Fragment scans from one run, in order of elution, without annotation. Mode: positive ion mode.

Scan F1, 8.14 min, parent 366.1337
[366.1322,1.00]|[244.1089,0.21]|[111.1190,0.20]|[157.1008,0.17]|[255.1921,0.15]|[326.3080,0.14]|[254.2380,0.13]|[133.0972,0.13]|[242.2006,0.13]|[145.1025,0.12]|[171.0850,0.12]|[189.1597,0.12]|[348.3200,0.12]|[347.3430,0.12]|[187.1502,0.12]|[331.3036,0.11]|[213.1615,0.10]|[349.3218,0.10]

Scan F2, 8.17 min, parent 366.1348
[366.1377,1.00]|[326.3286,0.44]|[130.1162,0.32]|[189.1623,0.31]|[106.0680,0.29]|[99.0475,0.24]|[120.0833,0.24]|[348.3031,0.23]|[141.1573,0.22]|[175.1348,0.19]|[241.1836,0.17]|[113.0814,0.16]|[239.2429,0.16]|[268.2594,0.10]|[364.2881,0.07]

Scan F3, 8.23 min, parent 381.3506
[255.2100,1.00]|[145.0954,0.57]|[267.1321,0.57]|[147.1115,0.56]|[81.0683,0.48]|[95.0879,0.47]|[135.1172,0.45]|[173.1003,0.45]|[284.2003,0.43]|[379.2389,0.41]|[193.1947,0.40]|[227.0682,0.35]|[379.2858,0.34]|[273.2444,0.34]|[184.9543,0.32]|[379.3276,0.26]|[325.2801,0.17]|[105.8490,0.15]

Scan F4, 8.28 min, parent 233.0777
[233.0748,1.00]|[119.0840,0.12]

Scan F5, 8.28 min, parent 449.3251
[101.0707,1.00]|[98.0728,0.65]|[447.3292,0.45]|[447.3940,0.44]|[85.0247,0.40]|[352.3622,0.38]|[411.3639,0.34]|[187.1864,0.33]|[353.3445,0.33]|[165.0983,0.32]|[446.3524,0.31]|[303.2016,0.29]|[337.1075,0.29]|[429.3590,0.29]|[193.1197,0.26]|[335.1960,0.26]|[446.2254,0.25]|[403.3332,0.21]

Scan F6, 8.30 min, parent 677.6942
[326.3396,1.00]|[352.3532,0.80]|[327.3446,0.24]|[353.3599,0.21]|[325.1922,0.09]|[256.2586,0.05]|[365.1373,0.04]|[324.3304,0.04]|[326.1974,0.03]

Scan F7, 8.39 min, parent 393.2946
[393.2944,1.00]|[149.0228,0.89]|[167.0317,0.57]|[150.0241,0.13]|[279.1544,0.12]|[148.9841,0.08]|[145.0972,0.07]|[119.0861,0.06]|[147.1166,0.06]|[159.1122,0.05]|[113.1305,0.05]|[391.2804,0.05]|[179.0498,0.05]|[97.1058,0.04]|[93.0712,0.04]|[111.1160,0.04]|[213.1634,0.04]|[175.1409,0.04]

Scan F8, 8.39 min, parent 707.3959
[707.3967,1.00]|[352.3569,0.23]|[365.1360,0.09]|[353.3638,0.09]|[233.1681,0.09]|[651.3220,0.08]|[337.1093,0.07]|[117.0902,0.07]|[705.5011,0.06]|[173.1170,0.05]|[577.2527,0.04]|[505.2702,0.04]|[175.1366,0.04]|[295.0029,0.04]|[653.3463,0.04]|[353.2950,0.04]|[705.4111,0.04]|[366.1401,0.03]

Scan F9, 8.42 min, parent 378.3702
[378.3691,1.00]|[280.2210,0.07]|[123.1092,0.06]|[198.1815,0.06]|[195.1314,0.05]|[282.2652,0.05]|[147.1165,0.05]|[156.1341,0.05]|[189.1581,0.05]|[88.1002,0.05]|[170.1695,0.04]|[275.1688,0.04]|[147.1048,0.04]|[170.1325,0.04]|[296.2952,0.04]|[265.1740,0.04]|[233.0806,0.03]|[240.2337,0.03]

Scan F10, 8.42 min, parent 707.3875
[707.3906,1.00]|[352.3514,0.12]|[651.3356,0.11]|[297.0274,0.08]|[315.0385,0.08]|[337.1041,0.07]|[365.1358,0.07]|[653.3315,0.06]|[577.2815,0.06]|[705.4686,0.05]|[705.5255,0.05]|[607.3364,0.04]|[505.2778,0.04]|[447.1910,0.04]|[704.4828,0.04]|[613.3518,0.04]|[577.2318,0.04]|[705.3970,0.04]

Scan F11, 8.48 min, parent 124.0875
[124.0874,1.00]|[108.0580,0.04]

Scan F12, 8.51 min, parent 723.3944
[723.3967,1.00]|[721.5214,0.12]|[611.2639,0.10]|[721.3741,0.10]|[291.2161,0.09]|[470.3165,0.07]|[555.2103,0.07]|[226.1775,0.06]|[443.2565,0.06]|[300.2092,0.06]|[265.1721,0.06]|[483.3397,0.06]|[484.3978,0.06]|[511.2951,0.06]|[256.1697,0.06]|[494.3526,0.05]|[521.2614,0.05]|[113.0739,0.05]

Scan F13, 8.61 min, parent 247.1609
[124.0863,1.00]|[124.0485,0.22]|[207.1278,0.19]|[189.1112,0.05]

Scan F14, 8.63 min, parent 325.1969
[325.1972,1.00]|[323.3057,0.11]|[307.2740,0.08]|[256.2588,0.07]|[265.2552,0.07]|[209.1483,0.06]|[106.8559,0.06]|[177.0840,0.05]|[269.1389,0.05]|[267.1404,0.04]|[210.8710,0.03]

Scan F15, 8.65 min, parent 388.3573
[386.3460,1.00]|[105.0723,0.83]|[122.0982,0.68]|[386.3195,0.67]|[261.2207,0.27]|[178.1274,0.17]|[123.0981,0.17]|[386.2635,0.17]|[209.1184,0.17]|[284.2990,0.15]|[369.3532,0.15]|[319.1575,0.15]|[309.2920,0.13]|[218.1585,0.13]|[185.1167,0.12]|[284.9684,0.12]|[100.9753,0.12]|[284.2697,0.12]

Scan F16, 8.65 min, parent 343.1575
[163.0731,1.00]|[341.1972,0.22]|[341.3548,0.22]|[341.2643,0.19]|[302.1856,0.16]|[164.0771,0.13]|[284.2069,0.13]|[341.2346,0.13]|[173.1262,0.12]|[281.2357,0.11]|[324.3227,0.11]|[171.0886,0.10]|[326.2341,0.09]|[105.0377,0.07]

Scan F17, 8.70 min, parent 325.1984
[256.2585,1.00]|[229.0891,0.34]|[173.1322,0.28]|[151.0693,0.23]|[247.1703,0.20]|[308.2672,0.20]|[123.1204,0.20]|[256.2322,0.18]|[323.2430,0.17]|[179.0892,0.15]|[97.1032,0.14]|[248.8800,0.13]|[105.0870,0.08]|[258.1398,0.07]

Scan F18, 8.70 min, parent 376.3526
[376.3478,1.00]|[195.1018,0.13]|[149.0565,0.12]|[89.0008,0.08]|[138.0841,0.08]|[124.0337,0.07]|[337.0893,0.07]|[209.1336,0.07]|[200.9982,0.06]|[360.1758,0.06]|[374.3787,0.06]|[359.3303,0.06]|[264.2083,0.05]|[374.2936,0.04]|[361.2242,0.04]|[262.2007,0.03]|[192.9300,0.02]|[357.2546,0.01]

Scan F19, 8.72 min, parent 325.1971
[325.1960,1.00]|[256.2568,0.15]|[323.2685,0.09]|[95.0881,0.08]|[155.0136,0.08]|[83.0822,0.05]|[175.1252,0.04]|[264.1774,0.03]|[247.1364,0.02]

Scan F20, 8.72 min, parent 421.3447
[217.1550,1.00]|[367.1847,0.55]|[419.3126,0.42]|[180.9937,0.38]|[367.1487,0.28]|[269.1868,0.27]|[255.2036,0.26]|[175.1507,0.25]|[243.1193,0.25]|[198.9758,0.25]|[191.1769,0.23]|[178.1713,0.23]|[231.2001,0.22]|[119.0867,0.21]|[241.1582,0.21]|[293.0760,0.21]|[401.3307,0.21]|[224.1318,0.21]

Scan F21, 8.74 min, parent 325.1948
[325.1950,1.00]|[256.2619,0.16]|[307.2720,0.14]|[323.2464,0.07]|[102.0918,0.07]|[257.2525,0.07]|[323.1764,0.07]|[95.0840,0.06]|[172.1532,0.05]|[284.2968,0.05]|[287.8865,0.05]|[306.2203,0.05]|[175.1497,0.02]|[177.8991,0.02]

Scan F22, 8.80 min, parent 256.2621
[231.9076,1.00]|[125.0690,0.83]|[171.1126,0.65]|[219.2067,0.45]|[163.1539,0.34]

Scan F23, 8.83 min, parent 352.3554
[352.3524,1.00]|[97.1038,0.16]|[113.1193,0.12]|[212.2028,0.12]|[310.3006,0.11]|[184.1688,0.09]|[88.1082,0.09]|[350.3510,0.08]|[111.1219,0.08]|[226.2197,0.08]|[247.2378,0.07]|[268.2594,0.07]|[184.1143,0.07]|[350.1870,0.06]|[350.3286,0.06]|[311.7390,0.06]|[284.2955,0.05]|[133.0903,0.04]

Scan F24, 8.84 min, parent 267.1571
[162.1029,1.00]|[226.1812,0.74]|[236.1775,0.35]

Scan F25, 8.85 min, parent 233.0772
[233.0763,1.00]|[163.0587,0.10]

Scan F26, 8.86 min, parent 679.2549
[365.1378,1.00]|[337.1084,0.44]|[676.5201,0.35]|[677.4812,0.28]|[677.5222,0.19]|[366.1320,0.17]|[587.4605,0.15]|[664.4944,0.15]|[677.4156,0.13]|[207.0706,0.10]|[239.1271,0.09]|[383.1336,0.09]|[162.1258,0.09]|[263.1669,0.09]|[367.1342,0.09]|[549.4575,0.09]|[495.2600,0.08]|[256.1792,0.08]

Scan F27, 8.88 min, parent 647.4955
[337.0996,1.00]|[645.4785,0.27]|[264.2668,0.20]|[645.5295,0.20]|[339.2891,0.19]|[645.4312,0.16]|[367.3133,0.16]|[140.0939,0.15]|[227.1322,0.15]|[645.3918,0.15]|[207.1011,0.15]|[165.0611,0.15]|[170.1151,0.14]|[185.1427,0.14]|[269.2656,0.14]|[632.4881,0.13]|[123.1112,0.13]|[338.1077,0.12]

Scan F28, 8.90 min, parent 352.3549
[352.3565,1.00]|[125.0849,0.12]|[350.2245,0.09]|[266.2311,0.08]|[184.1315,0.08]|[140.1532,0.07]|[324.2177,0.07]|[170.1557,0.07]|[333.2781,0.07]|[350.3441,0.05]|[222.0548,0.05]|[331.2907,0.04]|[239.1754,0.04]|[296.2996,0.04]|[337.1231,0.04]|[233.0378,0.03]

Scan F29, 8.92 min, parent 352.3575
[352.3551,1.00]|[240.2199,0.24]|[170.1432,0.19]|[333.1970,0.15]|[91.0482,0.15]|[212.1952,0.12]|[226.2288,0.09]|[350.3230,0.09]|[86.0933,0.08]|[307.1806,0.06]

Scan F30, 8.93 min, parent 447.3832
[447.3827,1.00]|[445.2162,0.32]|[445.2288,0.31]|[181.0871,0.22]|[445.1326,0.19]|[161.1133,0.15]|[138.0656,0.13]|[359.2578,0.13]|[251.1615,0.12]|[121.0637,0.10]|[153.1728,0.09]|[405.3794,0.09]|[445.4427,0.09]|[261.0292,0.09]|[195.1389,0.08]|[179.0631,0.08]|[196.1101,0.08]|[260.1750,0.07]

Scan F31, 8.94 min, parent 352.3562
[352.3557,1.00]|[284.2890,0.07]|[186.1289,0.07]|[316.1903,0.06]|[198.1899,0.05]|[350.3418,0.05]|[208.2009,0.05]|[296.2774,0.05]|[305.1040,0.05]|[241.2358,0.04]|[88.1067,0.04]|[135.0803,0.04]|[254.1979,0.03]|[190.8130,0.03]|[260.9476,0.02]

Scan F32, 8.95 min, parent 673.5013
[673.5018,1.00]|[335.2244,0.18]|[671.4832,0.11]|[391.2474,0.09]|[375.3234,0.07]|[671.2704,0.07]|[213.1191,0.07]|[671.5327,0.07]|[319.2291,0.06]|[469.4126,0.06]|[117.0869,0.06]|[255.1658,0.06]|[299.2624,0.05]|[321.2414,0.05]|[295.2063,0.05]|[459.3888,0.05]|[199.0846,0.05]|[323.1710,0.05]

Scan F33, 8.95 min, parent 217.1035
[217.1032,1.00]|[198.1801,0.06]

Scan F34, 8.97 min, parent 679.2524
[365.1308,1.00]|[337.1010,0.53]|[366.1381,0.32]|[675.4787,0.17]|[676.5034,0.09]|[276.1920,0.08]|[337.0333,0.08]|[337.0539,0.08]|[393.2629,0.08]|[677.5016,0.08]|[324.2717,0.08]|[338.1006,0.08]|[292.2784,0.07]|[633.3541,0.07]|[663.4164,0.07]|[397.2312,0.07]|[409.3344,0.07]|[663.4641,0.07]

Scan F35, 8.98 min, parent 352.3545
[352.3561,1.00]|[350.3425,0.13]|[333.1676,0.07]|[195.0392,0.06]|[155.1079,0.06]|[317.2995,0.06]|[254.2434,0.05]|[184.1794,0.05]|[349.7189,0.05]|[135.1267,0.05]|[184.1413,0.04]|[241.0742,0.04]|[350.2821,0.04]|[305.7866,0.03]|[282.2805,0.03]|[304.3527,0.02]|[167.2184,0.02]|[319.2479,0.01]

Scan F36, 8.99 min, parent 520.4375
[238.1787,1.00]|[256.1792,0.11]|[502.4221,0.11]|[238.1329,0.08]|[239.1912,0.07]|[182.1188,0.07]|[171.1229,0.07]|[503.4120,0.07]|[169.0894,0.05]|[109.0654,0.05]|[183.0983,0.05]|[168.1004,0.05]|[293.2563,0.05]|[98.0233,0.05]|[97.0648,0.04]|[504.4685,0.04]|[235.1355,0.04]|[257.1480,0.03]

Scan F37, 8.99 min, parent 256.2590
[109.1007,1.00]|[175.1398,0.59]

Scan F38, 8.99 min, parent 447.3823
[447.3840,1.00]|[186.1811,0.33]|[181.0872,0.25]|[445.2410,0.24]|[445.2074,0.24]|[251.1501,0.16]|[179.1816,0.15]|[315.0909,0.13]|[153.0792,0.12]|[280.1961,0.12]|[165.0772,0.12]|[445.3755,0.12]|[163.0758,0.11]|[154.0939,0.11]|[149.1259,0.10]|[181.1355,0.09]|[200.1951,0.09]|[317.2676,0.09]

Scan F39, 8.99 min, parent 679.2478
[365.1343,1.00]|[337.1068,0.30]|[366.1501,0.18]|[676.5282,0.10]|[338.1053,0.10]|[676.4817,0.08]|[366.1083,0.08]|[677.5392,0.08]|[677.4630,0.07]|[663.4619,0.07]|[381.2315,0.05]|[267.0968,0.05]|[233.0813,0.05]|[398.1583,0.05]|[405.3482,0.04]|[311.2132,0.04]|[641.5159,0.04]|[123.0482,0.04]

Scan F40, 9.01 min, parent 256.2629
[256.2614,1.00]|[160.0926,0.17]|[237.2434,0.10]

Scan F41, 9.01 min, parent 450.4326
[186.1824,1.00]|[93.0690,0.21]|[110.0537,0.16]|[133.1010,0.15]|[325.2532,0.14]|[169.0777,0.13]|[186.1448,0.13]|[253.1382,0.13]|[431.3521,0.12]|[447.3933,0.12]|[137.1060,0.12]|[168.1147,0.10]|[198.1329,0.10]|[206.1870,0.10]|[184.1718,0.10]|[159.0901,0.09]|[448.4194,0.08]|[448.3377,0.08]

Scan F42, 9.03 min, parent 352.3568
[352.3582,1.00]|[350.3360,0.21]|[240.2290,0.18]|[288.2721,0.16]|[85.1003,0.15]|[211.8313,0.14]|[254.2483,0.14]|[283.2762,0.13]|[135.0790,0.12]|[226.2219,0.12]|[350.3815,0.11]|[279.2310,0.11]|[156.1330,0.10]|[350.2801,0.08]

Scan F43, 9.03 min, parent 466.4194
[202.1774,1.00]|[203.1843,0.16]|[265.2574,0.14]|[111.0840,0.13]|[109.0998,0.12]|[258.2585,0.10]|[200.1685,0.10]|[356.0380,0.10]|[101.0537,0.10]|[346.2484,0.09]|[227.0025,0.08]|[464.4412,0.08]|[230.2202,0.07]|[393.3704,0.07]|[267.2894,0.06]|[184.1754,0.06]|[361.2522,0.06]|[203.1519,0.04]

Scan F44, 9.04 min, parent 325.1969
[275.1737,1.00]|[323.1699,0.93]|[95.0869,0.68]|[323.2423,0.68]|[291.2457,0.59]|[291.1744,0.56]|[251.2006,0.46]|[251.1169,0.37]|[323.1977,0.35]|[308.2475,0.24]|[267.1653,0.21]

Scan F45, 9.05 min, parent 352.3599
[352.3563,1.00]|[350.3416,0.23]|[151.0901,0.14]|[212.1880,0.13]|[179.1070,0.11]|[98.1058,0.11]|[159.1183,0.11]|[247.2323,0.09]|[284.2776,0.09]|[315.1669,0.09]|[165.1639,0.08]|[350.2524,0.07]|[199.1793,0.07]|[343.8349,0.06]|[153.1288,0.05]

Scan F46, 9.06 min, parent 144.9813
[144.9838,1.00]|[121.9582,0.55]|[123.9160,0.15]|[131.9612,0.14]|[121.9155,0.13]|[122.9716,0.13]|[98.0774,0.05]

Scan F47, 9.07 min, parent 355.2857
[353.3495,1.00]|[277.2208,0.56]|[269.2387,0.40]|[353.2449,0.33]|[353.3080,0.31]

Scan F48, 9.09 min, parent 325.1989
[325.2004,1.00]|[256.2665,0.15]|[247.1789,0.11]|[231.1789,0.08]|[323.2790,0.07]|[281.0890,0.06]|[323.1509,0.02]

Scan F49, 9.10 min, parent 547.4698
[547.4711,1.00]|[337.0941,0.20]|[285.2475,0.15]|[292.2291,0.13]|[175.1287,0.12]|[295.2168,0.12]|[245.2236,0.11]|[305.2145,0.11]|[338.1056,0.11]|[195.1449,0.10]|[307.0056,0.10]|[105.0663,0.10]|[122.1083,0.10]|[337.0562,0.10]|[163.1398,0.08]|[313.2763,0.08]|[176.0422,0.08]|[175.8156,0.08]

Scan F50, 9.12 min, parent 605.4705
[605.4671,1.00]|[603.4352,0.27]|[589.4789,0.18]|[365.1134,0.18]|[365.1403,0.17]|[602.4444,0.15]|[203.0906,0.13]|[264.2337,0.13]|[588.4660,0.13]|[588.5363,0.12]|[377.2633,0.12]|[588.5056,0.11]|[224.2026,0.11]|[462.2484,0.10]|[149.0091,0.09]|[277.2174,0.09]|[265.1398,0.09]|[589.3881,0.09]

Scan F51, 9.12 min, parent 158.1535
[158.1536,1.00]|[141.0795,0.14]

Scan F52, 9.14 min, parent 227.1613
[173.1261,1.00]|[150.1270,0.91]|[105.0360,0.85]|[109.0590,0.82]|[122.0886,0.82]|[186.1938,0.67]|[209.1487,0.63]|[99.0922,0.24]

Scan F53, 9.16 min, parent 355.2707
[353.3472,1.00]|[353.2980,0.44]|[217.1918,0.24]|[110.0726,0.21]|[198.1550,0.20]|[291.2905,0.20]|[230.1040,0.18]|[275.0750,0.14]|[280.2389,0.14]|[240.0591,0.11]|[231.2171,0.11]

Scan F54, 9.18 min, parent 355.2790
[355.2750,1.00]|[353.3461,0.16]|[163.1213,0.11]|[287.2561,0.10]|[237.1823,0.09]|[96.0919,0.09]|[187.1425,0.08]|[279.2059,0.08]|[353.3076,0.06]|[338.3188,0.06]|[323.0327,0.03]

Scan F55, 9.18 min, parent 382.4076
[382.4027,1.00]|[312.3235,0.13]|[162.1424,0.10]|[305.2382,0.10]|[197.1304,0.09]|[247.2425,0.09]|[229.1355,0.08]|[199.2432,0.07]|[380.3161,0.07]|[149.1299,0.06]|[270.2353,0.06]|[219.2092,0.05]|[271.2477,0.05]|[380.8789,0.05]|[248.7669,0.03]|[312.2978,0.02]

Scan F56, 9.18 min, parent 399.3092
[399.3099,1.00]|[143.0718,0.21]|[149.0583,0.13]|[368.1609,0.12]|[397.3688,0.11]|[299.1606,0.11]|[397.2863,0.09]|[107.0890,0.08]|[326.3326,0.07]

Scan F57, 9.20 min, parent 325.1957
[325.1986,1.00]|[257.2294,0.10]|[323.1804,0.07]|[142.1242,0.07]|[171.1137,0.07]|[256.2821,0.07]|[183.1332,0.06]|[323.1281,0.06]|[176.9742,0.06]|[193.0552,0.05]|[247.1682,0.03]

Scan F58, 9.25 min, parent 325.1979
[325.1982,1.00]|[287.1720,0.09]|[267.0590,0.08]|[281.0632,0.06]|[267.1312,0.06]|[269.1198,0.04]|[322.0784,0.03]

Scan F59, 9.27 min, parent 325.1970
[325.1989,1.00]|[256.2486,0.11]|[205.1235,0.10]|[99.0454,0.10]|[108.0952,0.09]|[102.0910,0.09]|[267.1713,0.09]|[265.2361,0.08]|[156.9898,0.08]|[269.1310,0.07]|[88.0771,0.07]|[195.1222,0.07]|[214.0378,0.07]|[256.2760,0.07]|[265.1435,0.06]

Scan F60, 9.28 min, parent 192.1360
[192.1355,1.00]|[105.0756,0.20]|[122.0906,0.17]|[166.1084,0.08]

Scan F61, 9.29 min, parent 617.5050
[617.5072,1.00]|[339.2785,0.32]|[615.4882,0.24]|[137.1242,0.20]|[261.1335,0.17]|[335.2474,0.16]|[152.1533,0.15]|[199.1436,0.14]|[201.1775,0.13]|[421.2737,0.13]|[297.1735,0.13]|[251.2338,0.12]|[204.1496,0.11]|[599.4778,0.11]|[363.2616,0.11]|[395.3162,0.11]|[399.3607,0.11]|[238.0886,0.11]

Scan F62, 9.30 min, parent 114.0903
[114.0915,1.00]|[97.3252,0.03]

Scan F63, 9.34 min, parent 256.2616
[256.2593,1.00]|[179.1416,0.28]|[102.0606,0.18]|[151.1608,0.05]

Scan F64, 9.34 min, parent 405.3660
[405.3709,1.00]|[337.0933,0.20]|[177.1247,0.13]|[403.3172,0.12]|[387.3409,0.12]|[266.2181,0.11]|[333.2972,0.09]|[149.0545,0.08]|[163.0646,0.08]|[265.2108,0.08]|[303.1103,0.07]|[350.2306,0.06]|[338.7921,0.05]|[336.9695,0.03]|[209.1464,0.03]

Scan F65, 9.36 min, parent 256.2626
[256.2637,1.00]|[197.1227,0.17]|[128.0885,0.14]|[237.0855,0.13]|[103.0739,0.11]|[172.1703,0.11]|[239.1357,0.11]

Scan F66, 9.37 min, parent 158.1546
[158.1520,1.00]|[99.9706,0.17]|[102.0716,0.13]

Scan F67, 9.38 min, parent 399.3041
[399.3033,1.00]|[397.3524,0.21]|[338.3617,0.13]|[299.1628,0.11]|[303.2405,0.08]|[215.1324,0.08]|[249.2672,0.06]|[280.7838,0.04]

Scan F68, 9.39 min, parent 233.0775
[233.0784,1.00]|[174.0727,0.04]|[215.0885,0.03]

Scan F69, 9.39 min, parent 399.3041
[399.3025,1.00]|[397.3526,0.39]|[397.2359,0.18]|[271.0226,0.14]|[233.0004,0.11]|[258.1919,0.10]|[357.2038,0.09]|[365.3059,0.09]|[149.0621,0.08]|[369.2008,0.07]|[337.1016,0.06]|[341.2128,0.06]|[302.3105,0.04]|[383.2423,0.04]

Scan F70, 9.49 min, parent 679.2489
[365.1357,1.00]|[337.1014,0.24]|[366.1443,0.11]|[338.1095,0.11]|[366.1134,0.08]|[284.2598,0.05]|[676.6176,0.04]|[283.2611,0.04]

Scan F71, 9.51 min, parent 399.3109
[397.4203,1.00]|[159.1194,0.84]|[397.3825,0.70]|[233.0844,0.63]|[199.0745,0.62]|[147.0705,0.55]|[88.1128,0.45]|[352.3275,0.45]|[95.0863,0.38]|[395.7448,0.35]|[243.8058,0.25]

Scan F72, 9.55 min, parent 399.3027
[399.3016,1.00]|[160.1055,0.10]|[397.3023,0.10]|[397.2746,0.09]|[299.1564,0.08]

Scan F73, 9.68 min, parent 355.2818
[353.2395,1.00]|[212.0779,0.90]|[230.1349,0.87]|[353.3536,0.87]|[353.1797,0.79]|[247.2518,0.74]|[171.1103,0.72]|[316.1955,0.72]|[337.2598,0.71]|[222.1516,0.62]|[353.2771,0.61]|[136.8660,0.31]|[353.3849,0.31]

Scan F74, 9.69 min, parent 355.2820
[353.2708,1.00]|[241.1604,0.63]|[282.2783,0.61]|[271.0393,0.58]|[339.3333,0.21]|[345.0248,0.21]

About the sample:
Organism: Homo sapiens
Instrument: maXis
Sample: extract: 80% methanol; material: skin swab; clinical group: deceased; method: reverse phase C18, positive ESI, maXis II; treatment: decomposition of donor body outdoors
Data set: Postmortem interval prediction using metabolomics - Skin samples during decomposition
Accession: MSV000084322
